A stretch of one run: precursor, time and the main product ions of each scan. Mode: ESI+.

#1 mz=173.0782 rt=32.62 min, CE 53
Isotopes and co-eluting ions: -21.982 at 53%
50.7465 [55]
54.9374 [57]
58.5117 [51]
86.0965 [100]
123.7939 [58]
135.5402 [70]

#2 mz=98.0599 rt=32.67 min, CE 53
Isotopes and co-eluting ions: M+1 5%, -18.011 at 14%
70.0657 [7]
98.0604 [100]

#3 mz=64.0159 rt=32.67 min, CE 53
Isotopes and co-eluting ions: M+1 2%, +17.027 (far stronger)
63.5417 [77]
64.0186 [100]

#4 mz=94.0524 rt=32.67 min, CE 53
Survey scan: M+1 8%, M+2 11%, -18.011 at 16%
53.8645 [79]
54.0344 [100]
61.6085 [63]
74.4421 [76]

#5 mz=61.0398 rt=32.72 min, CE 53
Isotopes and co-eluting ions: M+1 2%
55.3180 [2]
57.7691 [2]
58.9170 [2]
61.0401 [100]

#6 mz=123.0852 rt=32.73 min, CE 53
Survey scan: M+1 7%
80.0500 [8]
83.1148 [11]
119.9893 [9]
123.0860 [100]

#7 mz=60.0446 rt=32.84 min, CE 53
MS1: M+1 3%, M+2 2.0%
60.0448 [100]
60.0812 [25]

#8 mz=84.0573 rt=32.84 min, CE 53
50.9931 [49]
56.0499 [100]
63.8905 [48]
67.0298 [37]

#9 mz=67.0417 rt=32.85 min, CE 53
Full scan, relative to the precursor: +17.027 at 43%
50.8405 [100]
52.5979 [99]
55.4000 [96]
57.1907 [77]

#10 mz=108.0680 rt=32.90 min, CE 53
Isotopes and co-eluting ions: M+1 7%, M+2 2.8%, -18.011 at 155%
55.9855 [82]
57.1360 [80]
77.1565 [100]
83.9538 [83]
95.2755 [90]

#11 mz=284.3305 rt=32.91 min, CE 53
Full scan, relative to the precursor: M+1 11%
62.9138 [40]
77.9057 [40]
91.9521 [68]
115.8443 [39]
207.0057 [45]
225.0361 [41]
284.3340 [100]

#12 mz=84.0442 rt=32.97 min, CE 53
56.0500 [17]
84.0446 [100]

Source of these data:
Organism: Rattus norvegicus
MS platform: Thermo Q Exactive Orbitrap
Health: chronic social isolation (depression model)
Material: serum
Dose: 15 mg/kg/day
Treatment: fluoxetine
Time: 3 weeks treatment
Sample: group: Chronic social isolation
Project: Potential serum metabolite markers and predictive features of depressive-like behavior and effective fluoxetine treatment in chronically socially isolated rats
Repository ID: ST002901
